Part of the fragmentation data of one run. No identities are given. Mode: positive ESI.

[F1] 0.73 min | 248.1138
BEGIN PEAKS
- 84.9599  19
- 85.0967  2
- 102.9699  2
- 174.8999  6
- 192.9103  19
- 210.9210  3
- 215.0791  3
- 220.9042  2
- 230.1033  18
- 238.9158  2
- 248.1142  100
END PEAKS

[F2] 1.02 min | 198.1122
BEGIN PEAKS
- 55.0549  5
- 74.0966  43
- 79.0544  5
- 98.0600  13
- 152.1074  14
- 180.1006  12
- 180.1142  9
- 198.1102  100
END PEAKS

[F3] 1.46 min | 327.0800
BEGIN PEAKS
- 76.0073  6
- 134.0472  17
- 149.0707  13
- 213.7539  8
- 247.1187  100
END PEAKS

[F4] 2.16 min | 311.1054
BEGIN PEAKS
- 64.0866  5
- 101.0598  7
- 190.9369  5
- 211.0531  47
- 311.1062  100
END PEAKS

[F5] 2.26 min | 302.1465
BEGIN PEAKS
- 72.0811  15
- 132.1021  8
- 171.1138  8
- 204.0834  7
- 237.9084  13
- 302.1462  100
END PEAKS

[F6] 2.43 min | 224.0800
BEGIN PEAKS
- 59.0496  14
- 67.0546  3
- 103.0755  5
- 121.0646  4
- 125.0153  87
- 141.9583  4
- 159.9697  4
- 163.0309  8
- 179.0622  64
- 189.0465  12
- 206.0734  11
- 207.0572  100
- 208.0598  4
- 224.0833  21
END PEAKS

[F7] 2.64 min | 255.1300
BEGIN PEAKS
- 55.0546  5
- 82.9602  6
- 83.0217  6
- 84.9598  8
- 92.1198  6
- 102.9704  5
- 158.9286  6
- 176.9380  10
- 195.0994  100
- 204.9327  10
- 214.0506  5
- 232.9285  11
- 250.9383  10
END PEAKS

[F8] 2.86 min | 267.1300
BEGIN PEAKS
- 88.0249  3
- 104.8870  3
- 108.0940  4
- 109.0825  3
- 165.1023  100
- 166.1049  5
- 183.1133  7
- 198.9881  4
- 207.1149  70
- 225.1231  38
- 249.1120  7
END PEAKS

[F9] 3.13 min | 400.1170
BEGIN PEAKS
- 58.9563  5
- 71.9277  6
- 120.1452  6
- 197.1320  6
- 207.1141  9
- 277.1406  7
- 345.1436  7
- 354.1119  74
- 400.1169  100
END PEAKS

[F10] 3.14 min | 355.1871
BEGIN PEAKS
- 69.0385  3
- 126.0913  17
- 180.0664  4
- 189.0680  3
- 196.0966  100
- 197.1001  7
- 198.0761  13
- 237.1589  4
END PEAKS

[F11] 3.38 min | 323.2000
BEGIN PEAKS
- 50.0764  2
- 51.8987  2
- 93.0698  3
- 95.0859  3
- 108.0807  70
- 138.0913  4
- 150.0913  5
- 156.1028  3
- 161.0439  3
- 166.0867  4
- 168.1019  100
- 169.1058  3
- 180.1016  24
- 305.1821  6
END PEAKS

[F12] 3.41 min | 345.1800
BEGIN PEAKS
- 77.9072  2
- 178.0833  6
- 190.0838  20
- 202.0841  6
- 327.1288  3
- 327.1673  100
- 328.1722  10
- 345.1767  51
END PEAKS

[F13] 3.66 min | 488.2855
BEGIN PEAKS
- 110.0711  9
- 168.1016  2
- 178.0977  27
- 179.1007  1
- 180.1015  5
- 184.1082  7
- 196.1079  100
- 197.1113  3
- 216.9493  1
- 223.7810  1
- 312.3738  2
- 345.1458  1
- 363.8336  2
- 488.2877  17
END PEAKS

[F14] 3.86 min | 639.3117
BEGIN PEAKS
- 169.8632  3
- 212.0659  60
- 224.0657  78
- 337.1511  5
- 345.1547  100
- 346.1577  5
- 389.1440  60
- 390.1489  4
- 470.2399  14
- 494.4421  3
- 514.2286  40
- 524.3466  3
- 525.8605  3
- 639.3098  4
END PEAKS

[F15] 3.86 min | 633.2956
BEGIN PEAKS
- 253.9372  5
- 348.0340  6
- 383.1278  100
- 401.1375  39
- 438.7537  6
- 508.2099  26
- 633.2956  8
END PEAKS

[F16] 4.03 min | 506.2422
BEGIN PEAKS
- 82.0336  6
- 84.9595  7
- 272.0259  7
- 465.2141  28
- 483.2247  100
- 484.2265  9
END PEAKS

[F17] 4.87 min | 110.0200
BEGIN PEAKS
- 56.9653  1
- 67.0545  7
- 72.9376  3
- 77.9989  10
- 81.0338  1
- 81.0700  1
- 86.0065  1
- 87.0041  100
- 88.0043  9
- 88.0234  1
- 90.9477  2
- 96.0093  12
- 97.0096  4
END PEAKS

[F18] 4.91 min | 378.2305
BEGIN PEAKS
- 126.0992  6
- 149.0961  34
- 248.2367  33
- 266.2474  5
- 278.2466  46
- 296.2574  100
- 297.2572  6
- 344.6519  6
- 378.2307  39
END PEAKS

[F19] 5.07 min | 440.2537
BEGIN PEAKS
- 136.1121  25
- 149.0957  4
- 152.0716  11
- 194.0810  20
- 227.1548  5
- 259.1802  3
- 269.1649  10
- 287.1749  61
- 288.1778  4
- 315.1697  100
- 315.2049  5
- 316.1742  12
END PEAKS

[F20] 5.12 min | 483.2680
BEGIN PEAKS
- 67.0548  4
- 75.0268  24
- 90.9767  100
- 125.0600  3
- 145.1021  5
- 179.7899  4
- 337.2531  6
- 428.2994  19
- 429.3032  6
- 437.2647  46
END PEAKS

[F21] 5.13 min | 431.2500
BEGIN PEAKS
- 54.0378  15
- 57.0121  12
- 66.9131  13
- 81.0701  31
- 119.0854  15
- 119.8716  17
- 121.1005  20
- 413.2646  22
- 413.3116  29
- 431.2459  100
END PEAKS

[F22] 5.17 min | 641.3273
BEGIN PEAKS
- 202.0833  1
- 212.0452  1
- 212.0658  35
- 224.0659  100
- 225.0690  4
- 315.1671  20
- 316.1727  1
- 337.1495  60
- 338.1519  4
- 349.1491  8
- 641.3282  2
END PEAKS

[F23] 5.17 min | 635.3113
BEGIN PEAKS
- 206.0480  3
- 224.0585  19
- 236.0590  3
- 242.0703  3
- 331.1327  20
- 343.1389  3
- 349.1434  100
- 350.1464  14
- 367.1541  33
- 368.1585  3
- 372.1611  4
- 385.1424  5
- 456.2153  4
- 510.2279  12
END PEAKS

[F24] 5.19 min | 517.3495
BEGIN PEAKS
- 50.4518  5
- 51.3609  6
- 58.6874  7
- 63.2873  6
- 70.3772  6
- 76.8196  6
- 79.8661  6
- 125.4847  7
- 129.2400  7
- 135.5554  7
- 147.6300  7
- 213.3959  7
- 517.3448  100
END PEAKS

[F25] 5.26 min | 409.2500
BEGIN PEAKS
- 56.9655  5
- 61.8939  4
- 69.0704  4
- 72.0860  4
- 95.0858  5
- 280.0111  5
- 308.8632  5
- 327.1626  6
- 345.1740  55
- 345.6943  4
- 346.1808  6
- 363.1844  100
- 364.1900  7
- 381.1954  6
END PEAKS

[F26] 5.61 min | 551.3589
BEGIN PEAKS
- 136.1120  35
- 180.1018  100
- 259.1796  15
- 505.0842  5
END PEAKS

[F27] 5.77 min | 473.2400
BEGIN PEAKS
- 80.9480  100
- 82.9450  4
- 102.1050  3
- 109.1012  4
- 168.9859  3
- 400.9817  4
- 413.2369  6
- 431.2477  6
- 432.2495  4
- 437.2625  13
- 449.2566  21
- 450.2610  7
- 467.2633  4
END PEAKS

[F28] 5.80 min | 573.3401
BEGIN PEAKS
- 97.0278  2
- 146.0577  15
- 148.0734  31
- 166.8239  2
- 178.8408  2
- 184.0729  2
- 202.0837  100
- 203.0862  8
- 281.1627  3
- 315.1675  62
- 316.1715  4
- 327.1677  39
- 573.3389  9
END PEAKS

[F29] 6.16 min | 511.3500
BEGIN PEAKS
- 90.9765  2
- 108.0809  7
- 126.0911  2
- 150.0913  4
- 168.1019  77
- 203.0844  2
- 203.1427  3
- 219.1744  100
- 220.1780  7
- 275.1747  7
- 293.1857  46
- 294.1879  3
- 447.3466  2
- 506.7590  2
END PEAKS

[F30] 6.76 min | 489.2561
BEGIN PEAKS
- 68.8886  7
- 89.9486  7
- 90.9766  33
- 95.0859  8
- 132.8836  8
- 160.2069  7
- 421.2693  100
- 489.2588  9
END PEAKS

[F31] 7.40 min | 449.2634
BEGIN PEAKS
- 55.4604  3
- 56.0667  3
- 57.3425  3
- 73.8646  3
- 98.5611  4
- 101.4833  3
- 109.7751  3
- 299.1939  44
- 449.2638  100
END PEAKS

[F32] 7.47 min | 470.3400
BEGIN PEAKS
- 67.0114  5
- 196.9951  7
- 251.0900  6
- 321.2770  35
- 397.2502  6
- 470.3367  100
END PEAKS

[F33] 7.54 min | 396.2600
BEGIN PEAKS
- 50.1244  5
- 50.5710  6
- 52.4078  6
- 60.3253  6
- 66.2275  6
- 68.4556  7
- 69.0636  7
- 79.1332  6
- 128.7578  9
- 247.2034  64
- 396.2646  100
END PEAKS

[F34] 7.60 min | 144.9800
BEGIN PEAKS
- 62.9295  19
- 80.9399  1
- 103.9556  11
- 120.9649  2
- 121.9662  100
- 144.9822  5
END PEAKS

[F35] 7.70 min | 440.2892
BEGIN PEAKS
- 76.1042  5
- 81.0704  5
- 90.9764  11
- 186.0642  8
- 277.2130  22
- 401.8893  6
- 440.2886  100
END PEAKS

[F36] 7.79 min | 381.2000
BEGIN PEAKS
- 116.9719  36
- 145.0154  23
- 158.9952  24
- 170.9951  20
- 173.0109  36
- 174.9903  58
- 177.0060  35
- 185.0105  12
- 189.0055  63
- 199.0271  12
- 203.0210  24
- 299.1525  33
- 317.1617  100
- 335.1747  41
END PEAKS

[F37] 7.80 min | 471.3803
BEGIN PEAKS
- 152.8321  3
- 179.1041  42
- 354.2905  6
- 397.3057  4
- 453.3343  20
- 454.3356  5
- 471.3857  100
END PEAKS

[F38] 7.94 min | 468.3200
BEGIN PEAKS
- 184.8887  7
- 201.2108  5
- 281.7519  5
- 319.2600  56
- 468.3205  100
END PEAKS

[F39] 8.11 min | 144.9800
BEGIN PEAKS
- 62.9295  18
- 103.9556  12
- 120.9648  1
- 121.9662  100
- 144.9822  6
END PEAKS

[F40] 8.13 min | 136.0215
BEGIN PEAKS
- 79.0540  3
- 93.0699  4
- 107.0861  4
- 109.0766  4
- 136.0216  100
END PEAKS

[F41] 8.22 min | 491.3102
BEGIN PEAKS
- 53.9965  2
- 67.9262  3
- 90.9773  4
- 96.0074  3
- 99.0266  5
- 141.0737  22
- 253.2006  4
- 341.2430  31
- 485.3512  3
- 491.3106  100
END PEAKS

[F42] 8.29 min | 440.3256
BEGIN PEAKS
- 67.0149  2
- 90.9768  4
- 124.1189  2
- 158.0343  25
- 241.0572  2
- 305.2811  3
- 431.0853  2
- 440.3263  100
END PEAKS

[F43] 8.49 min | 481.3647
BEGIN PEAKS
- 85.9941  6
- 90.9765  7
- 148.8793  8
- 185.0955  6
- 236.7392  7
- 267.7657  8
- 463.3569  12
- 481.3672  100
END PEAKS

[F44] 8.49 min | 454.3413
BEGIN PEAKS
- 172.0495  15
- 213.0885  2
- 305.2812  10
- 306.2840  1
- 454.3416  100
END PEAKS

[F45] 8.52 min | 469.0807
BEGIN PEAKS
- 94.8608  5
- 95.0971  5
- 121.0346  4
- 159.0003  5
- 165.8998  5
- 184.8892  11
- 187.0375  23
- 469.0814  100
END PEAKS

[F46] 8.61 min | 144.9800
BEGIN PEAKS
- 62.9294  18
- 80.9394  1
- 103.9556  12
- 121.9661  100
- 144.9821  6
END PEAKS

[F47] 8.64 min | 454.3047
BEGIN PEAKS
- 52.9079  8
- 90.9767  11
- 172.0493  12
- 291.2286  100
- 354.0795  10
- 408.9650  11
END PEAKS

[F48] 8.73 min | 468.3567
BEGIN PEAKS
- 81.8965  1
- 115.0485  1
- 136.0526  1
- 184.8887  3
- 186.0652  14
- 189.8767  2
- 305.2817  12
- 365.0253  2
- 406.3674  2
- 468.3572  100
END PEAKS

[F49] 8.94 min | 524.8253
BEGIN PEAKS
- 54.0236  3
- 63.9693  4
- 69.0905  3
- 184.8888  100
- 184.9906  4
- 185.8881  4
- 252.8760  65
- 320.8646  30
- 382.1734  5
- 386.2054  5
- 450.5441  5
- 456.4654  4
END PEAKS

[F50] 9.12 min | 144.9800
BEGIN PEAKS
- 62.9294  17
- 80.9393  1
- 103.9555  12
- 121.9661  100
- 122.9702  1
- 144.9821  7
END PEAKS

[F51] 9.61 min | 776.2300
BEGIN PEAKS
- 73.0471  42
- 91.0574  100
- 149.0449  14
- 167.0554  32
- 223.0639  27
- 225.0427  27
- 281.0507  11
- 285.0092  46
- 299.0612  72
- 355.0702  68
- 356.0710  8
- 359.0283  43
- 371.1006  19
- 429.0901  16
END PEAKS

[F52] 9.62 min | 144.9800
BEGIN PEAKS
- 62.9295  16
- 103.9555  11
- 121.9661  100
- 144.9822  7
END PEAKS

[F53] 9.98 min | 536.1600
BEGIN PEAKS
- 73.0470  13
- 91.0574  24
- 149.0448  20
- 167.0555  44
- 223.0637  5
- 225.0429  6
- 239.0947  9
- 281.0506  14
- 283.0298  6
- 299.0612  100
- 300.0617  11
- 344.9763  13
- 359.0285  7
- 415.0363  8
END PEAKS

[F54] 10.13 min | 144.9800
BEGIN PEAKS
- 62.9294  19
- 103.9555  12
- 121.9661  100
- 122.9695  1
- 144.9821  7
END PEAKS

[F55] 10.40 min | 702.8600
BEGIN PEAKS
- 51.8958  3
- 65.9988  3
- 90.9766  54
- 158.9640  61
- 226.9514  100
- 362.9273  6
- 515.8792  4
- 599.3580  5
- 639.7872  4
END PEAKS

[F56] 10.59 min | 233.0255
BEGIN PEAKS
- 87.9770  52
- 98.8821  5
- 104.0081  100
- 147.0139  26
END PEAKS

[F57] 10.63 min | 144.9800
BEGIN PEAKS
- 62.9294  19
- 103.9555  13
- 121.9660  100
- 122.9697  1
- 144.9820  7
END PEAKS

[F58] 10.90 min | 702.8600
BEGIN PEAKS
- 90.9766  62
- 91.0020  6
- 104.0081  4
- 122.8988  4
- 158.9643  56
- 210.1425  5
- 226.9514  100
- 283.0433  5
- 289.9810  5
- 294.9373  5
- 312.2068  5
- 362.9277  9
END PEAKS

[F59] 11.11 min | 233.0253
BEGIN PEAKS
- 87.9770  56
- 104.0083  100
- 105.0034  11
- 132.9211  5
- 147.0138  13
END PEAKS

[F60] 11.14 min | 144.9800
BEGIN PEAKS
- 62.9294  19
- 103.9555  13
- 121.9661  100
- 122.9696  1
- 144.9821  7
END PEAKS

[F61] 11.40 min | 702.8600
BEGIN PEAKS
- 77.0703  7
- 90.9765  56
- 153.0516  6
- 158.9639  49
- 226.9516  100
- 294.9408  8
- 401.7598  7
- 575.9619  8
END PEAKS

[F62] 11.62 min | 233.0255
BEGIN PEAKS
- 62.9823  5
- 66.0606  5
- 79.0101  5
- 87.9771  63
- 104.0083  100
- 105.0040  7
- 147.0140  31
- 174.1282  6
- 191.0295  5
- 195.0050  6
END PEAKS

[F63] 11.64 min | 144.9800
BEGIN PEAKS
- 62.9294  19
- 103.9555  12
- 121.9661  100
- 122.9697  1
- 144.9821  7
END PEAKS

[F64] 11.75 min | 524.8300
BEGIN PEAKS
- 64.9777  5
- 161.9339  5
- 184.8889  100
- 216.1896  5
- 252.8759  64
- 320.8619  31
END PEAKS

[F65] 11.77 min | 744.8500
BEGIN PEAKS
- 64.9778  58
- 90.9767  5
- 158.9643  5
- 200.9522  100
- 201.9547  1
- 226.9526  6
- 336.9263  22
- 404.9157  4
END PEAKS

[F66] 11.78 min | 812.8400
BEGIN PEAKS
- 57.0105  1
- 64.9778  51
- 90.9765  12
- 104.8529  2
- 158.9643  9
- 174.9538  2
- 186.9942  2
- 200.9521  100
- 226.9517  10
- 336.9269  24
- 358.1518  2
- 404.9151  7
- 418.3611  2
- 435.9880  2
END PEAKS

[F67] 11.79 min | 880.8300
BEGIN PEAKS
- 64.9778  39
- 90.9766  18
- 158.9640  12
- 200.9520  100
- 226.9516  9
- 295.8566  2
- 336.9276  26
- 404.9132  3
- 690.5820  3
END PEAKS

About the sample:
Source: Rattus norvegicus
Mass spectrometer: Q Exactive
Preparation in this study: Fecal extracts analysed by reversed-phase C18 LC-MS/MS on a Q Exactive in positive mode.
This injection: setting: chronic disruption of rhythms; material: feces; treatment: prebiotic diet
Project: ONR Primary - Rat - fecal
Tags: ONR, Stool, metabolomics, sleep, GNPS
Accession: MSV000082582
